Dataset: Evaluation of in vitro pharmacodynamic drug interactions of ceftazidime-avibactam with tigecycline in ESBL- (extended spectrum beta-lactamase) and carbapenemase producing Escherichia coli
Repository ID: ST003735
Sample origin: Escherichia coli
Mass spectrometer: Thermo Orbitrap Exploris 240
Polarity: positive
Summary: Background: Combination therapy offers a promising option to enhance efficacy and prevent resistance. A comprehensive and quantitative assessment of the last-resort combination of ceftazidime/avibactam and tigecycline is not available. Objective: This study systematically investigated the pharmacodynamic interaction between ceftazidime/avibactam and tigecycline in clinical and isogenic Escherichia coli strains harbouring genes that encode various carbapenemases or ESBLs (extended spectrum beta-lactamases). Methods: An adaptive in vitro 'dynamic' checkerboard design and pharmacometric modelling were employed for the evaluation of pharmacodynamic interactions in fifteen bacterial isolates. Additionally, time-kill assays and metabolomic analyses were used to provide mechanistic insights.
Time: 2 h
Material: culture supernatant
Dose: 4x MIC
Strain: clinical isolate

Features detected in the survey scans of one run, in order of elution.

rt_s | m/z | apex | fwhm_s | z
101 | 261.127 | 5.4e6 | 3 | -
101 | 355.165 | 5.2e6 | 4 | -
101 | 344.218 | 5.1e6 | 5 | -
101 | 274.176 | 4.4e6 | 3 | -
101 | 261.090 | 4.2e6 | 3 | -
101 | 390.202 | 4.1e6 | 4 | 1
101 | 618.312 | 4.1e6 | 3 | -
101 | 72.081 | 3.9e6 | 67 | -
101 | 424.244 | 3.7e6 | 4 | -
101 | 338.207 | 3.5e6 | 4 | -
101 | 298.118 | 3.4e6 | 5 | -
101 | 370.197 | 3.2e6 | 5 | -
101 | 301.175 | 3.0e6 | 4 | -
101 | 414.260 | 2.9e6 | 4 | -
101 | 377.170 | 2.7e6 | 4 | -
101 | 293.149 | 2.7e6 | 4 | -
101 | 330.202 | 2.7e6 | 6 | -
101 | 305.149 | 2.6e6 | 4 | -
101 | 457.265 | 2.5e6 | 3 | -
101 | 288.191 | 2.4e6 | 4 | -
101 | 326.171 | 2.4e6 | 4 | -
101 | 438.259 | 2.4e6 | 3 | -
101 | 312.191 | 2.3e6 | 5 | -
101 | 570.349 | 2.3e6 | 5 | -
101 | 600.396 | 2.2e6 | 5 | 1
101 | 402.223 | 2.2e6 | 5 | -
101 | 365.170 | 2.1e6 | 3 | -
101 | 137.107 | 2.1e6 | 7 | -
101 | 408.212 | 2.0e6 | 7 | -
101 | 208.097 | 2.0e6 | 4 | -
101 | 596.364 | 1.9e6 | 3 | -
101 | 371.228 | 1.9e6 | 6 | -
101 | 349.176 | 1.9e6 | 3 | -
101 | 172.097 | 1.8e6 | 4 | -
101 | 404.218 | 1.8e6 | 3 | -
101 | 400.244 | 1.8e6 | 4 | -
101 | 372.213 | 1.8e6 | 5 | -
101 | 313.175 | 1.7e6 | 5 | -
101 | 413.239 | 1.7e6 | 5 | -
101 | 123.055 | 1.6e6 | 5 | -
101 | 337.175 | 1.6e6 | 5 | -
101 | 329.170 | 1.6e6 | 18 | -
101 | 346.176 | 1.5e6 | 6 | -
101 | 167.081 | 1.3e6 | 5 | -
101 | 411.260 | 1.3e6 | 12 | -
101 | 325.175 | 1.3e6 | 4 | -
101 | 364.184 | 1.3e6 | 4 | -
101 | 228.417 | 1.2e6 | 6 | -
101 | 287.160 | 1.2e6 | 6 | -
101 | 215.118 | 1.1e6 | 5 | -
101 | 254.150 | 1.1e6 | 8 | -
101 | 556.333 | 1.1e6 | 4 | -
101 | 384.212 | 1.1e6 | 3 | -
101 | 385.244 | 1.1e6 | 5 | -
101 | 314.171 | 1.1e6 | 4 | -
101 | 233.095 | 1.0e6 | 6 | -
101 | 323.160 | 1.0e6 | 4 | -
101 | 157.097 | 9.9e5 | 6 | -
101 | 212.092 | 9.9e5 | 4 | -
101 | 352.223 | 9.5e5 | 3 | -
101 | 319.165 | 9.4e5 | 6 | -
101 | 311.139 | 9.2e5 | 5 | -
101 | 398.228 | 9.1e5 | 3 | -
101 | 388.186 | 9.0e5 | 4 | -
101 | 587.364 | 9.0e5 | 5 | -
101 | 378.202 | 8.8e5 | 3 | -
101 | 464.238 | 8.8e5 | 5 | -
101 | 216.142 | 8.6e5 | 5 | -
101 | 418.197 | 8.5e5 | 4 | -
101 | 471.281 | 8.2e5 | 6 | -
101 | 365.207 | 8.0e5 | 7 | -
101 | 279.133 | 7.5e5 | 9 | -
101 | 322.176 | 7.4e5 | 3 | -
101 | 380.158 | 7.4e5 | 4 | -
101 | 249.123 | 7.1e5 | 6 | -
101 | 182.081 | 7.1e5 | 13 | -
101 | 331.186 | 7.0e5 | 7 | -
101 | 323.196 | 7.0e5 | 4 | -
101 | 299.160 | 6.8e5 | 4 | -
101 | 406.233 | 6.5e5 | 4 | -
101 | 347.181 | 6.3e5 | 3 | -
101 | 317.171 | 6.1e5 | 5 | -
101 | 515.307 | 6.1e5 | 3 | -
101 | 269.149 | 6.1e5 | 5 | -
102 | 247.111 | 5.4e6 | 4 | -
102 | 328.186 | 5.1e6 | 6 | 1
102 | 620.364 | 5.0e6 | 4 | 1
102 | 295.111 | 4.4e6 | 6 | -
102 | 211.107 | 3.8e6 | 4 | -
102 | 669.417 | 2.9e6 | 4 | 1
102 | 201.123 | 2.8e6 | 5 | -
102 | 183.113 | 2.8e6 | 4 | -
102 | 572.365 | 2.7e6 | 6 | 1
102 | 443.322 | 2.6e6 | 4 | -
102 | 468.234 | 2.1e6 | 4 | -
102 | 455.322 | 2.0e6 | 4 | -
102 | 685.448 | 2.0e6 | 5 | -
102 | 699.463 | 1.7e6 | 6 | -
102 | 570.313 | 1.5e6 | 4 | -
102 | 228.134 | 1.5e6 | 6 | -
102 | 60.044 | 1.4e6 | 19 | -
102 | 215.175 | 1.2e6 | 3 | -
102 | 618.351 | 1.1e6 | 5 | -
102 | 367.186 | 1.1e6 | 6 | -
102 | 657.417 | 1.1e6 | 4 | -
102 | 187.107 | 1.0e6 | 7 | -
102 | 592.345 | 8.0e5 | 5 | -
102 | 443.249 | 6.6e5 | 33 | -
103 | 412.223 | 7.2e6 | 4 | 1
103 | 452.277 | 2.7e6 | 5 | 1
103 | 229.118 | 2.7e6 | 12 | -
103 | 126.055 | 2.4e6 | 5 | -
103 | 552.375 | 2.0e6 | 6 | 1
103 | 482.297 | 1.7e6 | 4 | -
103 | 130.050 | 1.7e6 | 160 | -
104 | 227.102 | 6.2e6 | 6 | -
104 | 209.092 | 3.8e6 | 7 | 1
104 | 171.149 | 1.9e6 | 5 | -
104 | 303.155 | 1.3e6 | 3 | -
104 | 169.133 | 9.8e5 | 6 | -
104 | 330.229 | 7.7e5 | 12 | -
105 | 406.197 | 4.9e6 | 7 | 1
105 | 382.139 | 4.2e6 | 6 | 1
105 | 768.521 | 1.9e6 | 14 | 1
105 | 782.537 | 1.7e6 | 7 | -
105 | 195.113 | 1.6e6 | 37 | -
105 | 784.553 | 1.6e6 | 7 | 1
105 | 650.375 | 1.4e6 | 6 | -
105 | 245.176 | 1.3e6 | 10 | -
105 | 247.190 | 8.1e5 | 18 | -
105 | 573.348 | 7.0e5 | 18 | -
106 | 881.605 | 1.2e6 | 7 | 1
106 | 263.150 | 7.2e5 | 6 | -
106 | 226.118 | 7.0e5 | 5 | -
106 | 469.228 | 6.5e5 | 6 | -
106 | 423.260 | 6.3e5 | 23 | -
106 | 626.317 | 6.0e5 | 5 | -
107 | 369.165 | 1.8e6 | 16 | 1
107 | 220.118 | 1.5e6 | 7 | -
107 | 245.177 | 1.4e6 | 10 | -
107 | 129.066 | 1.0e6 | 4 | -
107 | 351.154 | 8.9e5 | 5 | -
107 | 156.113 | 6.1e5 | 6 | -
108 | 175.107 | 8.2e5 | 15 | -
109 | 272.160 | 3.3e6 | 13 | 1
109 | 629.374 | 2.3e6 | 11 | 1
109 | 560.401 | 1.6e6 | 14 | -
109 | 643.438 | 1.5e6 | 13 | 1
109 | 176.092 | 1.2e6 | 6 | -
109 | 158.081 | 1.1e6 | 6 | -
109 | 663.358 | 9.3e5 | 9 | -
110 | 604.336 | 2.3e6 | 7 | 1
110 | 510.328 | 2.1e6 | 20 | -
110 | 459.260 | 1.6e6 | 22 | -
110 | 192.102 | 1.4e6 | 7 | -
110 | 245.192 | 1.2e6 | 19 | -
110 | 516.338 | 1.1e6 | 9 | 1
110 | 615.359 | 1.0e6 | 18 | -
110 | 350.207 | 8.1e5 | 20 | -
110 | 71.085 | 7.7e5 | 4 | -
110 | 483.260 | 6.9e5 | 7 | -
110 | 638.321 | 6.5e5 | 6 | -
110 | 631.438 | 6.2e5 | 15 | -
111 | 360.158 | 5.7e6 | 8 | 1
111 | 227.081 | 2.4e6 | 6 | 1
111 | 179.118 | 1.5e6 | 6 | -
111 | 246.183 | 1.3e6 | 19 | -
111 | 602.284 | 1.3e6 | 7 | 1
111 | 167.118 | 1.1e6 | 10 | -
111 | 245.128 | 9.7e5 | 45 | -
111 | 492.289 | 8.9e5 | 22 | -
112 | 419.181 | 2.1e6 | 8 | -
112 | 120.081 | 1.7e6 | 7 | -
112 | 122.073 | 1.4e6 | 6 | -
113 | 150.058 | 3.5e6 | 64 | -
113 | 137.107 | 2.4e6 | 7 | -
113 | 489.274 | 2.2e6 | 6 | 1
113 | 378.148 | 1.1e6 | 6 | -
113 | 756.521 | 1.1e6 | 14 | -
113 | 475.258 | 7.1e5 | 5 | -
113 | 267.170 | 6.7e5 | 7 | -
114 | 473.275 | 2.5e6 | 13 | -
114 | 101.107 | 2.3e6 | 6 | -
114 | 514.323 | 2.0e6 | 55 | 1
114 | 463.288 | 1.9e6 | 15 | 1
114 | 470.297 | 1.1e6 | 27 | 1
114 | 400.255 | 1.1e6 | 6 | -
114 | 352.132 | 6.3e5 | 7 | -
114 | 667.401 | 6.0e5 | 12 | -
115 | 323.139 | 1.9e6 | 6 | 1
115 | 195.076 | 1.9e6 | 6 | -
115 | 149.107 | 1.5e6 | 9 | -
115 | 212.103 | 1.3e6 | 6 | -
115 | 315.210 | 8.2e5 | 21 | -
115 | 403.150 | 7.4e5 | 13 | -
115 | 479.263 | 7.2e5 | 16 | 1
115 | 253.156 | 6.3e5 | 10 | -
115 | 320.124 | 6.4e6 | 6 | 1
115 | 122.096 | 5.7e6 | 6 | -
115 | 105.070 | 5.2e6 | 6 | -
115 | 302.113 | 2.2e6 | 6 | -
115 | 399.260 | 1.3e6 | 22 | -
115 | 564.302 | 1.0e6 | 6 | -
115 | 691.449 | 8.1e5 | 7 | 1
115 | 568.333 | 7.2e5 | 15 | -
115 | 521.296 | 7.1e5 | 13 | 1
115 | 434.239 | 6.9e5 | 7 | -
115 | 550.286 | 6.8e5 | 5 | -
116 | 487.312 | 1.7e6 | 14 | 1
116 | 582.312 | 1.4e6 | 11 | 1
116 | 473.296 | 1.2e6 | 15 | 1
116 | 590.329 | 1.1e6 | 13 | -
116 | 474.279 | 7.6e5 | 15 | -
116 | 558.349 | 7.5e5 | 15 | -
116 | 519.244 | 7.5e5 | 10 | 1
117 | 245.149 | 5.2e6 | 14 | 1
117 | 120.081 | 1.7e6 | 6 | -
117 | 378.238 | 1.2e6 | 8 | 1
117 | 507.242 | 8.4e5 | 9 | -
117 | 562.250 | 6.3e5 | 7 | -
118 | 584.364 | 4.9e6 | 9 | 1
118 | 175.086 | 1.1e6 | 6 | -
118 | 244.202 | 6.5e5 | 7 | -
119 | 783.540 | 7.7e5 | 10 | -
120 | 340.186 | 4.6e6 | 17 | 1
120 | 471.244 | 2.8e6 | 20 | 1
120 | 87.100 | 6.9e5 | 23 | -
120 | 201.160 | 6.6e5 | 10 | -
120 | 586.416 | 6.4e5 | 7 | -
120 | 429.234 | 6.3e5 | 21 | -
121 | 440.181 | 1.5e6 | 10 | 1
121 | 681.417 | 9.6e5 | 10 | 1
122 | 298.176 | 1.4e6 | 7 | -
122 | 305.170 | 8.6e5 | 18 | -
122 | 251.141 | 8.3e5 | 28 | -
122 | 321.111 | 7.8e5 | 6 | -
122 | 346.143 | 7.6e5 | 15 | -
122 | 144.065 | 6.1e5 | 61 | -
123 | 344.240 | 2.2e6 | 9 | -
123 | 226.118 | 8.2e5 | 7 | -
123 | 339.166 | 7.9e5 | 10 | -
123 | 679.438 | 7.2e5 | 13 | -
123 | 344.233 | 6.2e5 | 5 | -
124 | 671.469 | 5.6e6 | 12 | 1
124 | 659.469 | 5.5e6 | 12 | 1
124 | 323.139 | 1.6e6 | 7 | -
124 | 273.127 | 1.1e6 | 9 | -
124 | 314.171 | 1.0e6 | 16 | -
124 | 97.076 | 1.0e6 | 6 | -
124 | 606.386 | 9.9e5 | 11 | -
124 | 326.243 | 8.9e5 | 11 | -
124 | 675.464 | 8.7e5 | 12 | -
124 | 231.162 | 8.6e5 | 5 | -
124 | 200.184 | 8.4e5 | 10 | -
124 | 228.417 | 8.1e5 | 22 | -
124 | 390.177 | 7.9e5 | 7 | -
125 | 588.432 | 6.6e6 | 11 | 1
125 | 719.469 | 1.9e6 | 7 | 1
125 | 76.389 | 9.6e5 | 6 | -
125 | 344.166 | 6.6e5 | 9 | -
126 | 371.207 | 7.0e5 | 10 | -
127 | 199.180 | 6.7e6 | 11 | -
127 | 574.417 | 6.6e6 | 10 | 1
127 | 366.236 | 3.6e6 | 11 | 1
127 | 185.165 | 3.3e6 | 12 | 1
127 | 293.113 | 3.1e6 | 6 | 1
127 | 709.482 | 3.0e6 | 8 | 1
127 | 86.095 | 2.8e6 | 12 | -
127 | 382.210 | 2.5e6 | 11 | 1
127 | 165.102 | 1.7e6 | 10 | -
127 | 130.086 | 1.2e6 | 19 | -
127 | 247.111 | 7.4e5 | 12 | -
127 | 585.433 | 6.6e5 | 11 | -
127 | 87.099 | 6.6e5 | 6 | -
127 | 86.064 | 6.5e5 | 6 | -
127 | 725.456 | 6.5e5 | 6 | -
127 | 345.251 | 3.3e6 | 10 | -
127 | 608.401 | 8.5e5 | 11 | -
127 | 623.420 | 7.6e5 | 13 | -
127 | 269.186 | 7.6e5 | 9 | -
128 | 213.160 | 7.2e6 | 9 | 1
128 | 212.103 | 1.3e6 | 7 | -
128 | 707.467 | 1.1e6 | 9 | 1
128 | 228.417 | 9.1e5 | 13 | -
128 | 203.139 | 7.1e5 | 33 | -
129 | 342.227 | 1.9e6 | 11 | -
129 | 170.081 | 1.5e6 | 10 | -
129 | 374.228 | 1.2e6 | 51 | -
129 | 279.134 | 1.1e6 | 18 | -
129 | 714.427 | 1.1e6 | 5 | 1
129 | 380.194 | 1.0e6 | 10 | -
129 | 369.213 | 9.8e5 | 11 | -
130 | 392.181 | 3.1e6 | 13 | 1
130 | 419.181 | 2.4e6 | 8 | 1
130 | 231.162 | 1.5e6 | 16 | -
131 | 622.416 | 2.0e6 | 15 | -
131 | 281.176 | 1.1e6 | 8 | -
132 | 343.236 | 2.7e6 | 10 | -
132 | 705.451 | 6.6e5 | 9 | -
132 | 85.560 | 6.3e5 | 9 | -
133 | 657.453 | 4.2e6 | 11 | 1
133 | 592.381 | 1.7e6 | 12 | 1
133 | 456.234 | 1.7e6 | 11 | 1
133 | 183.149 | 1.6e6 | 11 | -
133 | 364.220 | 1.6e6 | 9 | 1
133 | 102.102 | 1.3e6 | 6 | -
133 | 277.122 | 1.2e6 | 11 | -
133 | 670.343 | 6.5e5 | 6 | -
133 | 365.207 | 6.5e5 | 18 | -
134 | 72.081 | 4.2e6 | 19 | 1
134 | 669.453 | 4.1e6 | 13 | 1
134 | 120.081 | 3.3e6 | 11 | -
134 | 211.144 | 2.7e6 | 44 | 1
134 | 570.385 | 2.2e6 | 8 | 1
134 | 712.411 | 1.8e6 | 6 | 1
134 | 306.144 | 1.8e6 | 11 | -
134 | 323.139 | 1.0e6 | 7 | -
134 | 231.176 | 9.7e5 | 26 | -
134 | 123.091 | 9.0e5 | 12 | -
134 | 780.521 | 7.1e5 | 12 | 1
134 | 303.170 | 7.0e5 | 7 | -
134 | 229.147 | 7.0e5 | 26 | -
134 | 307.111 | 6.5e5 | 7 | -
134 | 677.421 | 6.3e5 | 8 | -
134 | 620.401 | 6.3e5 | 6 | -
134 | 647.375 | 6.1e5 | 8 | -
135 | 289.154 | 5.1e6 | 7 | 1
135 | 408.249 | 2.2e6 | 10 | 1
135 | 280.167 | 9.5e5 | 7 | -
135 | 673.448 | 6.3e5 | 13 | 1
136 | 649.343 | 2.4e6 | 8 | 1
136 | 215.102 | 1.3e6 | 13 | -
136 | 251.158 | 9.7e5 | 17 | -
137 | 132.102 | 7.1e6 | 29 | -
137 | 120.081 | 3.2e6 | 8 | -
137 | 219.080 | 1.4e6 | 9 | -
137 | 271.165 | 1.2e6 | 9 | -
137 | 557.332 | 8.7e5 | 7 | -
137 | 594.384 | 7.4e5 | 8 | -
137 | 497.242 | 6.4e5 | 5 | -
138 | 482.297 | 1.4e6 | 13 | 1
138 | 289.139 | 1.2e6 | 6 | -
138 | 171.076 | 7.4e5 | 5 | -
139 | 410.171 | 1.4e6 | 8 | 1
139 | 135.091 | 1.1e6 | 8 | -
139 | 768.521 | 9.5e5 | 9 | 1
139 | 224.092 | 7.2e5 | 8 | -
139 | 468.233 | 7.2e5 | 10 | -
139 | 539.285 | 6.6e5 | 13 | -
139 | 259.129 | 6.5e5 | 7 | -
140 | 300.155 | 2.0e6 | 14 | -
140 | 99.091 | 2.1e6 | 6 | -
140 | 377.145 | 1.2e6 | 7 | -
140 | 331.150 | 6.3e5 | 13 | -
141 | 601.343 | 2.3e6 | 21 | 1
141 | 403.153 | 1.1e6 | 11 | -
141 | 449.273 | 9.3e5 | 12 | -
141 | 677.434 | 8.2e5 | 11 | 1
141 | 337.223 | 8.1e5 | 20 | -
141 | 374.171 | 6.3e5 | 13 | -
142 | 72.081 | 3.8e6 | 19 | -
142 | 229.161 | 7.3e5 | 10 | -
142 | 553.229 | 6.3e5 | 8 | -
143 | 505.301 | 7.6e6 | 13 | 1
143 | 139.050 | 3.2e6 | 7 | -
143 | 754.506 | 1.8e6 | 12 | 1
143 | 599.327 | 1.6e6 | 15 | 1
143 | 621.323 | 1.5e6 | 18 | 1
143 | 231.162 | 1.3e6 | 25 | -
143 | 378.238 | 1.3e6 | 11 | 1
143 | 327.191 | 9.4e5 | 14 | -
143 | 74.096 | 8.6e5 | 13 | -
143 | 534.244 | 7.4e5 | 7 | -
143 | 356.265 | 7.2e5 | 10 | -
143 | 672.472 | 6.4e5 | 8 | -
144 | 277.118 | 3.2e6 | 12 | 1
144 | 303.191 | 1.1e6 | 8 | -
144 | 209.128 | 1.0e6 | 18 | -
144 | 229.147 | 8.7e5 | 32 | -
144 | 87.100 | 8.4e5 | 7 | -
144 | 561.404 | 7.2e5 | 24 | -
144 | 507.281 | 6.2e5 | 13 | -
145 | 245.177 | 5.4e6 | 8 | -
145 | 245.174 | 2.2e6 | 7 | -
145 | 268.104 | 1.2e6 | 8 | -
145 | 245.135 | 9.9e5 | 9 | -
145 | 355.176 | 8.2e5 | 7 | -
145 | 245.168 | 7.3e5 | 12 | -
146 | 247.190 | 2.6e6 | 17 | -
146 | 306.108 | 2.5e6 | 6 | 1
146 | 288.097 | 1.6e6 | 6 | -
147 | 550.286 | 2.4e6 | 6 | 1
147 | 245.196 | 2.0e6 | 20 | -
147 | 525.375 | 1.1e6 | 7 | -
147 | 698.395 | 1.0e6 | 13 | 1
147 | 671.469 | 1.0e6 | 12 | -
147 | 576.396 | 9.5e5 | 14 | 1
147 | 604.334 | 8.1e5 | 11 | -
147 | 245.205 | 7.9e5 | 9 | -
147 | 562.380 | 7.8e5 | 23 | -
